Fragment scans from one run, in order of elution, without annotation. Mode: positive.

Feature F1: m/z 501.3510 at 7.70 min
high [40-100%]: [107.9704, 158.9722, 256.9534, 296.9215, 301.1441, 302.2122, 302.9045, 324.8459, 349.8213, 352.8727, 372.8147, 387.1445, 415.2794, 473.2098]

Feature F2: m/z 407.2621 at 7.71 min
high [40-100%]: [295.1525]
mid [10-40%]: [169.0458, 202.0847, 281.1692, 282.1826, 296.1534, 340.2137]
low [0-10%]: [161.0968, 165.1228, 167.1090, 170.0435, 203.0676, 272.9244, 279.2103]

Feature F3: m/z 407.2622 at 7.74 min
high [40-100%]: [281.1716, 295.1532]
mid [10-40%]: [125.0164, 139.0384, 145.0269, 149.0197, 159.0247, 169.0510, 233.1494, 237.1134, 293.1746, 295.1885, 331.2146, 405.1779]

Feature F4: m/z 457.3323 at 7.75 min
high [40-100%]: [129.9825, 194.9238, 296.2015, 313.2118, 314.2199, 321.1295, 331.2160, 333.2314, 349.1996, 367.2291, 442.3431, 455.1801, 455.3075, 455.3712]

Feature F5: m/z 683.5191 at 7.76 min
high [40-100%]: [353.2666]
mid [10-40%]: [194.1217, 354.2729]
low [0-10%]: [158.9646, 200.9604, 325.1293, 349.2111, 353.1868, 355.2672, 358.1108, 358.3105, 365.2755, 460.8237, 548.6931]

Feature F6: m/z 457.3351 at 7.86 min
high [40-100%]: [209.1099, 258.8259, 277.1324, 287.0932, 294.1601, 295.1850, 309.2373, 321.0937, 345.0874, 346.8753, 360.8725, 413.2657, 454.3057, 455.2182]

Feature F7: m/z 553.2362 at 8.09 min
high [40-100%]: [153.0484, 240.1844, 250.8642, 257.0772, 269.1367, 307.1651, 309.1775, 321.1219, 347.2865, 377.1995, 401.8433, 419.1695, 460.3828, 550.3947]

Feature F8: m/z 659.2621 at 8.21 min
high [40-100%]: [123.1166, 199.0913, 243.9498, 250.1810, 271.1191, 283.1514, 297.1440, 300.8916, 327.1955, 329.1568, 356.1810, 381.1915, 505.4339, 574.3069]

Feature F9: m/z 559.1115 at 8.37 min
high [40-100%]: [158.9720, 163.1494, 200.9603, 202.9598, 218.9238, 238.9280, 274.1522, 275.1152, 288.9204, 290.9197, 323.1905, 473.3175, 515.3297, 557.4116]

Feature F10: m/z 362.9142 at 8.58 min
high [40-100%]: [158.9641, 226.9537]
mid [10-40%]: [179.1017, 186.9088, 209.0787, 211.1008, 217.8536, 219.1421, 235.1291, 250.0965, 261.1046, 300.8853, 361.2329, 361.2665]

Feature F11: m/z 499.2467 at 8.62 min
high [40-100%]: [226.9529]
mid [10-40%]: [99.0790, 135.0802, 136.0789, 158.1052, 158.9659, 223.0987, 341.1789, 348.1506, 359.1551, 362.9365, 363.2247, 393.8223, 481.4320]

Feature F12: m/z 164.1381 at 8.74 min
high [40-100%]: [135.1044]
mid [10-40%]: [91.0586, 106.0628, 107.0932, 117.0736, 119.0600, 120.0796, 121.0882, 122.0941, 134.0982, 137.1184, 147.0977, 148.1146, 149.1162]

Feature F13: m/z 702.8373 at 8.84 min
high [40-100%]: [226.9523]
mid [10-40%]: [200.9605, 209.0786, 216.9353, 226.9797, 227.9552, 291.1237, 294.9461, 362.9199, 440.8755, 518.8511, 571.2548, 574.8660, 700.4659]

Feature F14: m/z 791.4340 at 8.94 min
high [40-100%]: [158.9673, 160.1203, 226.9532, 243.9522, 257.1895, 354.8891, 364.9165, 431.3481, 493.1194, 515.2557, 518.2869, 519.2523, 540.7991, 720.7758]

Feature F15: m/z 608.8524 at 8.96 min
high [40-100%]: [200.9556]
mid [10-40%]: [135.0034, 158.9617, 215.1823, 224.1516, 241.1987, 249.1650, 336.9372, 415.3027, 511.2711, 523.8027, 561.2988, 606.4551, 607.3474]

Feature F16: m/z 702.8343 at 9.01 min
high [40-100%]: [226.9508]
mid [10-40%]: [139.1112, 158.9621, 207.0987, 294.9281, 327.0879, 329.2438, 362.9223, 382.3585, 394.8771, 437.1809, 447.3173, 552.1528, 569.3630]

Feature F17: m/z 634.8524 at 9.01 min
high [40-100%]: [226.9521, 633.1536]
mid [10-40%]: [158.9646, 227.9555, 251.1296, 252.0893, 294.9378, 303.2267, 312.9338, 325.1867, 329.2438, 334.8830, 373.3028, 478.8456]

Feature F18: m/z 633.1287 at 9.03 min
high [40-100%]: [226.9496]
mid [10-40%]: [158.9627, 202.9683, 277.1788, 279.1338, 280.1622, 294.8535, 329.2399, 335.2616, 362.9323, 363.8654, 368.8860, 413.8687, 565.2149]

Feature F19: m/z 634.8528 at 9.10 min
high [40-100%]: [226.9513]
mid [10-40%]: [158.9640, 216.9257, 227.9456, 294.9399, 387.8448, 430.8531, 499.1356, 573.4531]
low [0-10%]: [234.8965, 279.1169, 362.9225, 590.3801, 633.1384]

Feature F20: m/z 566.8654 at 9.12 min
high [40-100%]: [226.9502]
mid [10-40%]: [90.9752, 158.9638, 301.2165, 381.1764]
low [0-10%]: [251.0823, 253.0951, 295.0793, 337.0863, 356.1813, 367.1949, 421.1601, 496.3216, 532.8610]

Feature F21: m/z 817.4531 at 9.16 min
high [40-100%]: [200.9521, 310.9621, 342.0374, 439.5146, 474.9456, 476.3539, 478.8591, 515.2584, 516.2480, 543.2803, 585.9366, 618.7811, 662.4515, 733.5517]

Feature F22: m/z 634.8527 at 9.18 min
high [40-100%]: [226.9520]
mid [10-40%]: [97.0687, 107.0872, 158.9650, 226.2458, 266.1941, 270.2356, 294.9435, 295.1650, 362.9251, 398.8857, 421.2913, 633.1758, 633.3260]

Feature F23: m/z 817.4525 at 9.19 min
high [40-100%]: [135.0062, 200.9522, 226.9525, 270.9657, 311.9667, 360.3177, 363.2855, 368.8905, 393.2928, 451.3776, 477.1144, 544.2739, 574.8759, 729.7783]

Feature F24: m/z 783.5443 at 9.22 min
high [40-100%]: [393.2988, 413.2659]
mid [10-40%]: [394.2976, 414.2720]
low [0-10%]: [281.1725, 301.1442, 311.2636, 378.2523, 379.9340, 389.2420, 395.3028, 415.2731, 431.2772, 514.9279]

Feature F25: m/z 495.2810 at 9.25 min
high [40-100%]: [158.9670]
mid [10-40%]: [128.1374, 195.1402, 200.9657, 227.0541, 229.9934, 241.9240, 282.2744, 285.3018, 307.1477, 357.1353, 359.1955, 390.0545, 493.2087]

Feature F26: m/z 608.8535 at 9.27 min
high [40-100%]: [200.9524]
mid [10-40%]: [172.0943, 181.0880, 193.0855, 226.9525, 249.1428, 250.1459, 272.9785, 294.9383, 301.2260, 362.9218, 393.2904, 394.2988, 574.8975]

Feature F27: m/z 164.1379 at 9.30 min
high [40-100%]: [134.0977, 135.1056]
mid [10-40%]: [105.0561, 106.0683, 107.0771, 120.0841, 121.0903, 122.1143, 136.0744, 136.1112, 145.0776, 149.1183]
low [0-10%]: [147.0789, 150.1235]

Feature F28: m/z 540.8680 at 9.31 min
high [40-100%]: [200.9531]
mid [10-40%]: [132.9883, 135.0058, 158.9649, 181.0889, 183.0654, 237.0712, 266.9808, 354.3703, 378.9115, 395.2142, 397.8575, 515.7424, 538.8512]

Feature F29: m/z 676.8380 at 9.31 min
high [40-100%]: [200.9546, 336.9273]
mid [10-40%]: [226.9492, 294.9443, 341.1588, 379.9232, 404.9211, 461.3674, 534.5035, 601.4739, 608.3804, 615.5139, 616.4080, 620.5505]

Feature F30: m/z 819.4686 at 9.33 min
high [40-100%]: [158.9630, 200.9515, 226.9524, 295.1820, 301.2098, 321.8614, 336.9257, 344.8846, 352.8989, 362.9326, 404.9156, 517.2797, 518.2867, 591.7751]

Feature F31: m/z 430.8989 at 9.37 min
high [40-100%]: [158.9635]
mid [10-40%]: [158.9868, 179.0638, 182.8896, 184.8921, 209.0780, 226.9529, 257.2304, 285.1001, 293.1674, 307.1895, 311.2927, 314.3005, 361.1784]

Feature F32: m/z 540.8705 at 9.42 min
high [40-100%]: [200.9517]
mid [10-40%]: [129.9936, 135.0080, 201.9571, 227.0511, 295.1880, 367.1675, 483.2969, 538.2853]
low [0-10%]: [216.9228, 226.9371, 250.8548, 255.1122, 382.1748]

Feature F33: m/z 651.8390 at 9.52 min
high [40-100%]: [226.9534]
mid [10-40%]: [107.9661, 200.9533, 201.9516, 242.9234, 243.9417, 267.1131, 297.1302, 309.1147, 310.9392, 362.9220, 421.9073, 584.3659, 649.4537]

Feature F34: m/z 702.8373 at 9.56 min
high [40-100%]: [226.9524, 362.9268]
mid [10-40%]: [158.9659, 160.9731, 184.0732, 203.1640, 294.9413, 336.9269, 363.9261, 390.8414, 430.8412, 430.9257, 433.3233, 570.8688]

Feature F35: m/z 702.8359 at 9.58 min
high [40-100%]: [226.9542]
mid [10-40%]: [158.9625, 200.9461, 216.9172, 218.9237, 227.9548, 242.9282, 271.1224, 294.9393, 297.1989, 326.9004, 362.9302, 411.8710, 430.9053]

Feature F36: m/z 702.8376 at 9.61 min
high [40-100%]: [226.9529, 362.9290]
mid [10-40%]: [148.9671, 158.9658, 284.1237, 294.9445, 336.9329, 430.9260, 443.3149]
low [0-10%]: [259.0271, 337.9309, 366.9127, 373.1951, 529.1694]

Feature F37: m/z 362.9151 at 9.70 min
high [40-100%]: [158.9638]
mid [10-40%]: [90.9730, 182.8921, 191.0114, 226.9455, 227.9423, 230.0625, 232.0591, 269.1135, 293.2215, 332.2612, 361.1779]

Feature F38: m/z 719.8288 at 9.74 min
high [40-100%]: [226.9508]
mid [10-40%]: [133.9994, 158.9626, 242.9186, 243.9439, 294.9325, 308.8904, 309.8846, 310.9278, 378.9163, 434.6576, 434.8817, 467.7995, 526.9592]

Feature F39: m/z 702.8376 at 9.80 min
high [40-100%]: [226.9530]
mid [10-40%]: [158.9641, 294.9406, 362.9267, 430.9098]
low [0-10%]: [106.9512, 138.0148, 200.9547, 227.9595, 362.8498, 427.1398, 457.3354, 637.8608, 699.9913]

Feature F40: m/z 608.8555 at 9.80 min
high [40-100%]: [200.9533, 336.9267]
mid [10-40%]: [226.9545, 250.0929, 265.9587, 270.9813, 280.8922, 329.1497, 337.9373, 338.9339, 407.0187, 408.2724, 428.8814, 472.9001]

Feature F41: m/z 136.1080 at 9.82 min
high [40-100%]: [120.0814, 121.0896]
mid [10-40%]: [106.0655, 134.0969]
low [0-10%]: [91.0542, 104.0465, 105.0558, 107.0685, 110.9960, 119.0771, 122.0923, 124.0769, 125.0764, 133.0888]

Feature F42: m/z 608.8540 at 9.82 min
high [40-100%]: [200.9536]
mid [10-40%]: [158.9669, 181.0776, 265.9631, 268.8824, 336.9305, 337.8501]
low [0-10%]: [129.9892, 226.9472, 227.9519, 294.9355, 310.9370, 340.8196, 362.9234]

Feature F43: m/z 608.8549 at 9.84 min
high [40-100%]: [200.9535]
mid [10-40%]: [135.0058, 158.9635, 174.9467, 208.9515, 226.9477, 238.9062, 283.2550, 310.9297, 336.9229, 360.8873, 385.3172, 476.8827, 606.8965]

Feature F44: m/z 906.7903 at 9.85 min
high [40-100%]: [226.9517, 430.9154, 498.9061, 566.8833]
mid [10-40%]: [158.9668, 200.9488, 227.9607, 269.1172, 362.9244, 363.9334, 441.1714, 491.3587, 634.9094, 689.4471]

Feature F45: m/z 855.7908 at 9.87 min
high [40-100%]: [226.9545]
mid [10-40%]: [158.9656, 201.9601, 227.9578, 311.9343, 404.9191, 420.8820, 446.9036, 447.9080, 514.8787, 515.9036, 581.9199, 582.8878, 585.8632]

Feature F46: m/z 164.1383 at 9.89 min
high [40-100%]: [134.0965, 135.1050]
mid [10-40%]: [120.0805, 136.1087, 148.1128, 164.1422]
low [0-10%]: [107.0774, 115.0519, 116.0531, 117.0673, 133.0821, 146.0963, 149.1204, 150.1232]

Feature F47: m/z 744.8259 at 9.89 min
high [40-100%]: [200.9550, 226.9533, 336.9287, 404.9176]
mid [10-40%]: [227.2016, 265.9585, 267.1136, 270.9849, 311.1585, 321.8827, 401.9479, 454.2045, 472.9016, 608.8970]

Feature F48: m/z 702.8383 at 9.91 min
high [40-100%]: [226.9527]
mid [10-40%]: [158.9647, 227.9589, 294.9443, 361.9543, 362.9270, 364.9212, 430.9113, 491.8266, 556.4719, 636.4084, 661.8201]
low [0-10%]: [363.2769, 627.5481]

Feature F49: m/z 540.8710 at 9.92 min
high [40-100%]: [200.9516]
mid [10-40%]: [107.9703, 129.9914, 132.9887, 135.0022, 151.9745, 174.9467, 182.8843, 183.1751, 247.1587, 317.1048, 415.3110, 434.2847, 502.4449]

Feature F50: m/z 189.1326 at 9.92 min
high [40-100%]: [134.0985, 149.1195]
mid [10-40%]: [119.0630, 120.0793, 128.9588, 132.0599, 145.0939, 147.0904, 158.0999, 159.0974, 160.1181, 161.1169, 173.1036, 174.1253]

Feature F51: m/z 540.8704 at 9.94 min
high [40-100%]: [200.9515]
mid [10-40%]: [107.9658, 109.9685, 132.9897, 135.0008, 158.9639, 195.0954, 226.9515, 242.9306, 245.0039, 336.9286, 345.1381, 425.8848, 539.3447]

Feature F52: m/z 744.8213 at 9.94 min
high [40-100%]: [226.9525, 336.9283, 404.9128, 472.9002]
mid [10-40%]: [133.9807, 200.9590, 267.0051, 378.9091, 386.1762, 469.9189, 474.9034, 608.8718, 742.4714, 742.9839]

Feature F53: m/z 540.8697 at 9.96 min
high [40-100%]: [200.9513]
mid [10-40%]: [129.9929, 135.0020, 158.9612, 226.9508, 242.9249, 268.9441, 269.1302, 270.9681, 310.9402, 352.9467, 372.0880, 404.9050, 405.1454]

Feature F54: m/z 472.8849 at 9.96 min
high [40-100%]: [200.9541]
mid [10-40%]: [158.9652, 226.9509, 265.9564, 268.9474, 270.9801, 290.8888, 369.1991, 407.2752, 426.4280, 438.7669, 471.2842, 471.3180]
low [0-10%]: [399.1629]

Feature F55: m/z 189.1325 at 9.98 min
high [40-100%]: [134.0974, 149.1206]
mid [10-40%]: [94.0688, 106.9020, 119.0731, 132.0762, 135.0998, 144.0820, 148.1101, 160.0960, 160.1136, 162.1269, 174.1269]
low [0-10%]: [158.0903]

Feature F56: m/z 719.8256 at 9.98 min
high [40-100%]: [226.9505, 378.9106]
mid [10-40%]: [107.9706, 158.9659, 243.9443, 310.9272, 311.9242, 362.9246, 379.9147, 503.3167, 546.8633, 587.4989, 617.5544, 717.9775]

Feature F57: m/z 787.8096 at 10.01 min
high [40-100%]: [226.9499, 378.9156]
mid [10-40%]: [242.9259, 243.9472, 244.9799, 310.9281, 311.9275, 362.9233, 379.9162, 430.9121, 446.8995, 447.9110, 532.8929, 785.4941]

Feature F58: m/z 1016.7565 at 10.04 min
high [40-100%]: [226.9529]
mid [10-40%]: [158.9631, 200.9462, 227.9729, 362.9321, 366.9011, 540.8893, 559.5893, 574.8414, 608.8909, 659.4062, 676.8640, 716.8298, 810.3181]

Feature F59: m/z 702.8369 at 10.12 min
high [40-100%]: [226.9514]
mid [10-40%]: [158.9631, 294.9367, 362.9286, 363.9294, 430.9103, 498.8907]
low [0-10%]: [227.9608, 373.1712, 501.1828, 608.8097, 678.7344, 699.6320, 700.5247]

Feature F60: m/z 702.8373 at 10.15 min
high [40-100%]: [226.9531]
mid [10-40%]: [294.9464, 362.9273]
low [0-10%]: [90.9787, 135.0033, 158.9676, 227.9553, 243.9435, 367.2319, 420.8811, 547.3959, 567.8141, 614.8689, 685.3813]

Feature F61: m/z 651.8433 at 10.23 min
high [40-100%]: [226.9507]
mid [10-40%]: [132.9833, 158.9633, 227.9489, 243.9454, 244.9592, 277.1789, 294.9389, 359.1997, 364.8721, 425.3032, 519.2495, 580.5144, 649.3821]

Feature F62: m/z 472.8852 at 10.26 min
high [40-100%]: [200.9526, 471.3215]
mid [10-40%]: [134.0201, 135.0034, 226.9571, 265.9595, 268.9604, 336.9322, 381.8014, 438.2750, 458.4674, 470.3319, 471.2538, 471.3574]

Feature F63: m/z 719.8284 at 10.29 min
high [40-100%]: [226.9513]
mid [10-40%]: [158.9618, 158.9919, 193.0775, 337.8682, 340.2281, 345.2388, 378.9195, 379.9199, 447.9034, 583.8608, 585.9835, 605.8920, 717.5886]

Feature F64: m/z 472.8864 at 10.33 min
high [40-100%]: [200.9511, 471.3303]
mid [10-40%]: [129.9880, 135.0040, 158.9631, 267.9688, 325.2717, 336.9208, 399.1305, 409.3376, 413.2768, 435.2383, 439.7631, 470.7868]

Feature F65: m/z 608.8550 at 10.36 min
high [40-100%]: [200.9540]
mid [10-40%]: [90.9789, 226.9505, 265.9630, 336.9278, 356.0833, 389.8426, 475.1765, 509.7561, 521.3373, 606.3527, 606.4016, 606.9261, 607.3233]

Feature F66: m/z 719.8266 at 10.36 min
high [40-100%]: [226.9556]
mid [10-40%]: [111.0819, 149.0909, 158.9649, 190.9210, 242.9196, 243.9420, 247.1618, 287.0863, 310.9391, 362.9218, 420.8289, 447.9154, 469.9461]

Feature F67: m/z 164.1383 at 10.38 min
high [40-100%]: [134.0967, 135.1047]
mid [10-40%]: [120.0809, 121.0850, 136.1091, 148.1137, 149.1202, 150.1225]
low [0-10%]: [106.0682, 117.0630, 119.9640, 122.0965, 132.0831, 133.0776]

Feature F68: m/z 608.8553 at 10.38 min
high [40-100%]: [200.9543, 226.9493]
mid [10-40%]: [135.0059, 158.9609, 184.8845, 202.9573, 202.9913, 203.0679, 209.1189, 265.9615, 270.9767, 336.9286, 519.3047, 534.8756]

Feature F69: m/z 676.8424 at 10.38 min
high [40-100%]: [200.9532]
mid [10-40%]: [129.9872, 226.9526, 230.0423, 242.9535, 265.9614, 270.9905, 279.1576, 336.9291, 338.9288, 388.1909, 475.2383, 492.8169, 540.8480]

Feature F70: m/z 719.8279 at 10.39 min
high [40-100%]: [226.9526, 362.9351]
mid [10-40%]: [158.9647, 200.9544, 225.1216, 243.9427, 310.9246, 364.9449, 369.8926, 378.9123, 409.0816, 420.8951, 620.4059, 717.5434]

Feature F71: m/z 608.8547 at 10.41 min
high [40-100%]: [200.9541]
mid [10-40%]: [129.9893, 158.9642, 226.9494, 313.1696, 336.9315, 361.8640]
low [0-10%]: [149.0473, 152.0827, 200.0558, 249.1875, 281.1426, 447.9066, 606.4155]

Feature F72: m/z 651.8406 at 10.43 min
high [40-100%]: [226.9529]
mid [10-40%]: [158.9632, 174.9585, 189.0146, 200.9531, 243.9419, 353.1001, 362.8598, 362.9419, 378.9023, 398.3245, 462.8729, 611.8289, 649.5932]

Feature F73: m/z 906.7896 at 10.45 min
high [40-100%]: [226.9557, 362.9303, 430.9178, 498.9018]
mid [10-40%]: [158.9628, 265.9637, 270.9920, 277.1331, 294.9352, 364.9299, 378.8879, 431.9277, 477.3059, 499.9012]

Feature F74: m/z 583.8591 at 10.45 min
high [40-100%]: [226.9549]
mid [10-40%]: [107.9669, 108.9509, 158.9667, 175.9595, 182.9656, 216.9265, 242.9268, 243.9402, 309.0281, 312.8602, 367.1688, 457.3490, 521.3115]

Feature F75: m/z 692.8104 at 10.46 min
high [40-100%]: [226.9518]
mid [10-40%]: [200.9541, 200.9946, 216.9210, 218.9154, 265.9553, 270.9809, 284.9133, 294.9430, 352.9021, 353.9179, 362.9175, 420.8838, 439.2270]

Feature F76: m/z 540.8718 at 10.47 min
high [40-100%]: [200.9543]
mid [10-40%]: [129.9886, 133.0021, 135.0029, 174.9580, 226.9562, 230.9431, 265.9620, 276.9049, 298.9179, 320.9131, 348.2308, 358.0477, 481.1927]

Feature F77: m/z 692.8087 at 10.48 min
high [40-100%]: [226.9535]
mid [10-40%]: [135.0041, 144.0535, 200.9564, 216.9287, 245.0336, 270.9825, 284.9167, 294.9480, 310.9311, 404.9162, 532.8901, 587.9001, 597.0117]

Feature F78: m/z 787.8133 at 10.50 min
high [40-100%]: [226.9508]
mid [10-40%]: [129.9848, 147.0085, 200.9491, 218.9297, 227.8829, 242.9240, 270.9861, 294.9433, 362.9260, 378.9092, 508.3018, 534.7000, 584.8766]

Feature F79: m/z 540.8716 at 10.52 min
high [40-100%]: [200.9513]
mid [10-40%]: [99.0450, 129.9840, 132.9734, 135.0059, 158.9611, 189.0856, 197.9772, 226.9476, 227.9425, 266.9405, 346.3191, 425.2081, 538.7840]

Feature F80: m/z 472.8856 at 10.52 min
high [40-100%]: [200.9529]
mid [10-40%]: [134.9988, 158.9617, 201.9483, 203.9758, 223.0683, 226.9556, 249.1586, 265.9626, 267.1161, 270.9848, 271.9828, 441.2714, 471.3304]

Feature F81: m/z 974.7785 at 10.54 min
high [40-100%]: [226.9516, 362.9291, 430.9153, 566.8961, 634.8760]
mid [10-40%]: [106.9531, 228.9594, 270.9846, 312.0396, 498.9027, 498.9758, 619.5422, 702.8660, 886.7454]

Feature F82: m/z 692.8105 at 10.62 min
high [40-100%]: [226.9527]
mid [10-40%]: [140.9527, 158.9647, 227.9537, 294.9395, 336.9272, 352.9049, 363.9428, 399.2985, 444.8957, 472.9023, 540.9072, 570.8952, 690.6239]

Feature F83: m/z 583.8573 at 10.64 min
high [40-100%]: [226.9519]
mid [10-40%]: [90.9751, 107.9676, 158.9637, 200.9546, 232.9062, 242.9229, 243.9427, 294.9404, 298.3012, 298.8996, 402.2068, 415.8711, 436.8933]

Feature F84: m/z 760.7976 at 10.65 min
high [40-100%]: [226.9533, 352.8981, 420.8929]
mid [10-40%]: [158.9638, 353.8861, 353.9272, 362.9314, 423.8883, 448.9682, 476.8787, 487.1771, 510.8397, 566.8862, 696.7565]

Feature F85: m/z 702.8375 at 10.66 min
high [40-100%]: [226.9531]
mid [10-40%]: [158.9666, 294.9402, 362.9268, 430.9147]
low [0-10%]: [90.9750, 135.0057, 268.9441, 294.8702, 353.9194, 362.8824, 393.7579, 502.9176, 566.8780]

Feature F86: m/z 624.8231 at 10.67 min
high [40-100%]: [216.9238, 226.9524]
mid [10-40%]: [135.0034, 158.9645, 159.9771, 200.9533, 202.9964, 217.9475, 218.9203, 276.9333, 336.9271, 387.1318, 437.8918, 621.4306]

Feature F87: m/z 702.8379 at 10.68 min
high [40-100%]: [226.9523]
mid [10-40%]: [158.9639, 294.9400, 362.9274]
low [0-10%]: [228.9624, 265.0903, 294.9828, 364.9300, 381.2958, 430.9157, 432.9828, 433.3681, 475.3146, 699.5068]

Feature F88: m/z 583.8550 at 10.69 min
high [40-100%]: [226.9499, 243.9408]
mid [10-40%]: [107.9680, 175.9588, 197.9805, 242.9211, 270.9758, 294.9393, 310.9278, 336.9319, 362.9247, 379.9137, 447.9133, 515.7489]

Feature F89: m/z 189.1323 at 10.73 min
high [40-100%]: [134.0989, 149.1207]
mid [10-40%]: [107.0843, 130.0642, 132.0761, 135.1074, 148.1109, 160.1033, 161.1222, 162.0634, 172.1052, 173.1101, 174.1221, 175.1339]

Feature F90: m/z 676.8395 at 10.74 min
high [40-100%]: [200.9528]
mid [10-40%]: [226.9516, 265.9601, 268.9399, 270.9824, 283.1249, 294.9423, 335.0870, 336.9278, 387.0504, 430.9243, 488.8967, 543.4611, 617.5881]

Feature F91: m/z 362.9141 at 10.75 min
high [40-100%]: [158.9664, 230.0618]
mid [10-40%]: [73.9003, 90.9759, 159.9622, 176.9823, 226.9464, 226.9662, 232.0566, 240.0640, 257.1223, 305.1737]

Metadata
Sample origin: Acropora yongei
Mass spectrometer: maXis
Material: coral tissue extract
Method: C18 UPLC, positive ESI, maXis Q-TOF
Extract: 70% methanol
Study: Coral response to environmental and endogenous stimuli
